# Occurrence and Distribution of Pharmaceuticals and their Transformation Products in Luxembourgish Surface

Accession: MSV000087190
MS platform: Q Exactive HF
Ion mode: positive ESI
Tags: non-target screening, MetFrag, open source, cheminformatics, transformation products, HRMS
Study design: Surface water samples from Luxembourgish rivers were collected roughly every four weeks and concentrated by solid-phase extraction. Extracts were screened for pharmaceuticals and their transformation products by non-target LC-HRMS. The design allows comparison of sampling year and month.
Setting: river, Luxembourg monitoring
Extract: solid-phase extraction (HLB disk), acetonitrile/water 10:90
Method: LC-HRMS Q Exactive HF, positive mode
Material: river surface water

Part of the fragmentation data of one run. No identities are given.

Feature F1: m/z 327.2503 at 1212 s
strong (>30%): 327.2505
weak (<5%): 208.9723

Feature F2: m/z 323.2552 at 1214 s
strong (>30%): 323.2563
medium (5-30%): 62.9819 80.0718 91.9321 173.9317 180.7919 194.8559 208.7742 291.1373 291.1936 309.1489

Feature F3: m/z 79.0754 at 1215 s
strong (>30%): 61.0108 63.9979
medium (5-30%): 62.0187
weak (<5%): 62.9901

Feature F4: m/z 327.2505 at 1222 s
strong (>30%): 327.2506
weak (<5%): 57.0701

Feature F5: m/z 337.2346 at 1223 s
strong (>30%): 337.2351
weak (<5%): 62.9821 64.9776 74.9237 81.0799 82.0311 95.0857 100.8594 104.0718 109.1011 111.0894 133.9057 144.1607 195.0021 225.1095 229.0396

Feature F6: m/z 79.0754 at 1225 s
strong (>30%): 61.0108 63.9979
medium (5-30%): 62.0187
weak (<5%): 62.9901

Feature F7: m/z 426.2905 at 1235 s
strong (>30%): 426.2912
medium (5-30%): 366.1971
weak (<5%): 56.9570 89.0598 153.9890 264.2995 281.1364 282.1390 358.1499 365.1935 370.1544 392.2825

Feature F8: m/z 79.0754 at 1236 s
strong (>30%): 61.0109 63.9979
medium (5-30%): 62.0187
weak (<5%): 62.9901

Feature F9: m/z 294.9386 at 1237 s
strong (>30%): 240.1519
medium (5-30%): 90.9768 241.1595
weak (<5%): 158.9642

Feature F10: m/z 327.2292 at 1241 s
strong (>30%): 327.2299
weak (<5%): 57.0701 67.0543 71.0492 71.0858 85.1013 89.0600 90.9769 93.9688 98.0041 109.1015 151.1482 153.1393 182.2125 209.0789 259.1648 287.6898

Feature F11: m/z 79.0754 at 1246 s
strong (>30%): 61.0109 63.9979
medium (5-30%): 62.0187
weak (<5%): 62.9901

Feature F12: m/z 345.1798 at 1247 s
strong (>30%): 345.1812
weak (<5%): 55.9938 62.9818 81.0700 139.0864 140.9109 152.0029 152.0727 215.0236 253.8828 273.1668 313.1769 338.9123

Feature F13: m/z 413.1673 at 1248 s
strong (>30%): 90.9768 301.1410 345.1802 363.1911
medium (5-30%): 171.0054 189.0161 377.2065
weak (<5%): 265.1586

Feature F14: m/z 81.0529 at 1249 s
strong (>30%): 81.0530
medium (5-30%): 65.9937
weak (<5%): 53.0389 54.0422 63.0067 64.0145 64.9860 79.0544

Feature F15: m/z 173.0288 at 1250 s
strong (>30%): 159.0133
medium (5-30%): 130.9820 144.9977 156.9977 173.0291
weak (<5%): 116.9664 131.0856

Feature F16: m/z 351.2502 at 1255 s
strong (>30%): 351.2511
medium (5-30%): 82.9338 95.0010 113.1004 132.8298 247.7970

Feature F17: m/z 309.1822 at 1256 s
strong (>30%): 309.1832
medium (5-30%): 90.9767
weak (<5%): 58.9016 76.0975 212.7936 214.1381 296.2848

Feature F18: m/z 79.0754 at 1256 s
strong (>30%): 61.0108 63.9979
medium (5-30%): 62.0187
weak (<5%): 62.9901

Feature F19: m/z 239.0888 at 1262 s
strong (>30%): 239.0894
medium (5-30%): 89.0598
weak (<5%): 90.9767 99.9858 131.1662 156.8073

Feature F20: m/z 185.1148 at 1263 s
strong (>30%): 185.1153
medium (5-30%): 139.0425 143.0857 157.1013
weak (<5%): 78.0382 91.0544 109.0103

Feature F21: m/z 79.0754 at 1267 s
strong (>30%): 61.0108 63.9979
medium (5-30%): 62.0187
weak (<5%): 62.9901

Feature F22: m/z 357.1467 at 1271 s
strong (>30%): 357.1475
weak (<5%): 59.9358 62.9820 78.9559 94.1056 173.0641 208.8855 215.1400 233.2566 251.0200 300.2301

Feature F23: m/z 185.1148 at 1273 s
strong (>30%): 185.1151
medium (5-30%): 139.0423 143.0862 157.1015
weak (<5%): 138.8615 160.9170

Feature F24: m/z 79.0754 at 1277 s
strong (>30%): 61.0108 63.9979
medium (5-30%): 62.0187

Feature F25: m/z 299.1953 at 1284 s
strong (>30%): 299.1961
weak (<5%): 51.0074 69.9990 82.9450 95.0856 179.2304 209.2542 209.2633 229.1941

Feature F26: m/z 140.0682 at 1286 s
strong (>30%): 74.0965 140.0684
medium (5-30%): 114.0891
weak (<5%): 105.9946

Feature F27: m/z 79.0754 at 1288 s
strong (>30%): 61.0108 63.9979
medium (5-30%): 62.0187
weak (<5%): 62.9901

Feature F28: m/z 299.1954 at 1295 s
strong (>30%): 299.1964
medium (5-30%): 211.1960
weak (<5%): 55.0704 62.9819 178.1671 196.9383 223.9211

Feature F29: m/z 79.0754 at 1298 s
strong (>30%): 61.0108 63.9979
medium (5-30%): 62.0187
weak (<5%): 62.9901

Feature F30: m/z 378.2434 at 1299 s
strong (>30%): 81.9723 319.2607 378.2433
medium (5-30%): 364.1625
weak (<5%): 70.9657 76.0119 106.1060 147.0742
